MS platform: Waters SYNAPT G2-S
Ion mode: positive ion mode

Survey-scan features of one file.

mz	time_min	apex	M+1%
411.755	0.30	5.0e2	-
258.888	0.30	4.5e2	-
178.908	0.30	3.9e2	-
263.903	0.38	5.8e2	-
243.900	0.38	2.6e2	-
248.903	0.43	3.4e2	-
460.815	0.43	3.0e2	-
140.995	0.43	2.4e2	-
219.935	0.51	3.6e2	-
408.852	0.51	1.8e2	-
164.930	0.77	3.4e3	-
116.071	0.77	1.4e3	-
142.948	0.85	1.2e3	-
141.041	0.91	3.3e3	-
211.069	0.91	2.4e3	-
659.118	0.91	1.8e3	-
119.035	0.91	1.5e3	-
199.179	0.91	5.1e2	-
236.998	0.99	2.7e3	-
131.930	0.99	1.4e3	-
135.004	0.99	1.3e3	-
187.126	0.99	6.7e2	-
133.929	0.99	6.0e2	-
414.270	0.99	4.5e2	-
211.916	0.99	3.6e2	-
291.987	1.04	3.2e3	-
112.956	1.04	3.0e3	-
205.987	1.04	3.0e3	-
173.012	1.04	2.9e3	-
219.018	1.04	2.8e3	-
133.966	1.04	2.7e3	-
130.967	1.04	2.5e3	-
299.569	1.04	2.5e3	-
233.982	1.04	2.5e3	-
335.976	1.04	2.2e3	-
223.938	1.04	1.7e3	-
382.017	1.04	1.7e3	-
263.956	1.04	1.7e3	-
215.972	1.04	1.5e3	-
100.992	1.04	1.5e3	-
278.572	1.04	1.5e3	-
161.962	1.04	1.4e3	-
199.961	1.04	1.3e3	-
432.011	1.04	1.3e3	-
375.052	1.04	1.1e3	-
146.027	1.04	9.7e2	-
193.930	1.04	9.7e2	-
245.982	1.04	9.5e2	-
291.066	1.04	9.4e2	-
305.966	1.04	9.4e2	-
132.987	1.04	8.6e2	-
245.944	1.04	8.4e2	-
217.987	1.04	8.0e2	-
219.966	1.04	8.0e2	-
689.057	1.04	7.7e2	-
299.934	1.04	7.2e2	-
364.062	1.04	6.2e2	-
119.018	1.04	5.7e2	-
140.987	1.04	5.5e2	-
170.013	1.04	4.5e2	-
158.998	1.04	3.7e2	-
257.077	1.10	3.8e3	19
110.976	1.10	3.4e3	-
119.050	1.10	3.4e3	-
123.044	1.10	3.2e3	-
290.056	1.10	3.2e3	30
276.565	1.10	3.0e3	-
165.055	1.10	3.0e3	-
235.021	1.10	3.0e3	-
381.087	1.10	2.9e3	-
177.033	1.10	2.7e3	-
173.961	1.10	2.5e3	-
245.059	1.10	2.3e3	-
182.082	1.10	2.0e3	-
334.042	1.10	2.0e3	-
308.582	1.10	2.0e3	-
147.045	1.10	2.0e3	-
421.084	1.10	1.4e3	-
211.021	1.10	1.4e3	-
327.056	1.10	1.4e3	-
209.005	1.10	1.3e3	-
199.071	1.10	1.3e3	-
616.163	1.10	1.3e3	-
368.094	1.10	1.3e3	-
224.053	1.10	1.3e3	-
174.991	1.10	1.2e3	-
669.076	1.10	1.2e3	-
154.967	1.10	1.1e3	-
466.104	1.10	1.1e3	-
298.078	1.10	1.1e3	-
238.051	1.10	1.1e3	-
306.075	1.10	1.1e3	-
233.058	1.10	1.1e3	-
261.534	1.10	1.0e3	-
467.089	1.10	1.0e3	-
265.031	1.10	1.0e3	-
290.133	1.10	9.6e2	-
142.033	1.10	9.1e2	-
153.911	1.10	8.5e2	-
162.022	1.10	8.4e2	-
155.951	1.10	8.3e2	-
345.028	1.10	7.4e2	-
336.040	1.10	7.2e2	-
101.977	1.10	7.1e2	-
226.962	1.10	6.9e2	-
194.937	1.10	6.8e2	-
330.997	1.10	5.9e2	-
140.016	1.10	5.9e2	-
142.050	1.10	5.4e2	-
102.055	1.10	5.3e2	-
339.052	1.10	4.7e2	-
191.049	1.10	4.7e2	-
117.934	1.10	3.4e2	-
204.044	1.18	2.6e3	-
136.931	1.18	2.1e3	-
123.056	1.18	1.4e3	-
131.951	1.18	8.7e2	-
425.995	1.18	8.1e2	-
231.011	1.18	7.9e2	-
247.012	1.18	6.3e2	-
170.064	1.18	4.9e2	-
239.052	1.18	3.9e2	-
195.930	1.18	3.9e2	-
169.906	1.18	3.5e2	-
239.938	1.18	3.3e2	-
290.080	1.18	3.1e2	-
155.972	1.18	3.1e2	-
242.983	1.24	9.0e2	-
126.948	1.24	5.0e2	-
167.974	1.24	3.7e2	-
316.988	1.24	2.7e2	-
267.932	1.32	2.7e3	-
184.979	1.32	2.4e3	-
413.265	1.32	2.3e3	26
138.970	1.32	1.9e3	-
145.967	1.32	1.9e3	-
162.998	1.32	1.4e3	-
254.957	1.32	1.3e3	-
327.595	1.32	1.3e3	-
269.920	1.32	1.3e3	-
185.961	1.32	9.5e2	-
141.972	1.32	8.9e2	-
246.959	1.32	8.6e2	-
127.956	1.32	8.5e2	-
217.002	1.32	7.9e2	-
221.928	1.32	6.8e2	-
277.024	1.32	6.5e2	-
143.951	1.32	6.1e2	-
213.956	1.32	4.6e2	-
231.966	1.32	4.5e2	-
159.982	1.32	4.4e2	-
101.965	1.32	2.5e2	-
157.966	1.38	8.2e2	-
203.971	1.38	7.5e2	-
205.934	1.38	6.9e2	-
242.892	1.38	3.8e2	-
113.940	1.46	6.6e2	-
173.092	1.46	5.4e2	-
218.868	1.46	4.5e2	-
247.883	1.46	4.3e2	-
169.967	1.46	3.5e2	-
140.995	1.46	2.9e2	-
253.952	1.46	2.9e2	-
210.930	1.46	2.7e2	-
110.011	1.46	2.6e2	-
168.925	1.46	2.5e2	-
170.978	1.46	1.8e2	-
151.922	1.51	2.2e3	-
159.065	1.51	1.5e3	-
119.035	1.51	1.0e3	-
307.042	1.51	1.0e3	-
110.036	1.51	9.3e2	-
197.960	1.51	6.6e2	-
138.041	1.51	4.1e2	-
166.959	1.51	3.3e2	-
258.898	1.51	2.9e2	-
145.106	1.51	2.2e2	-
130.008	1.51	1.7e2	-
371.602	1.57	8.1e2	-
153.066	1.57	6.9e2	-
222.959	1.57	4.4e2	-
101.941	1.57	3.8e2	-
133.912	1.57	3.2e2	-
235.942	1.57	3.0e2	-
192.932	1.57	2.3e2	-
108.961	1.57	1.5e2	-
211.925	1.57	1.4e2	-
227.883	1.65	6.6e2	-
209.941	1.65	5.8e2	-
193.916	1.65	5.2e2	-
270.907	1.65	5.2e2	-
223.905	1.65	5.0e2	-
210.936	1.65	4.1e2	-
169.907	1.65	3.9e2	-
266.914	1.65	3.6e2	-
218.864	1.65	3.6e2	-
250.954	1.65	3.4e2	-
255.879	1.65	3.0e2	-
149.928	1.65	2.6e2	-
168.917	1.65	2.1e2	-
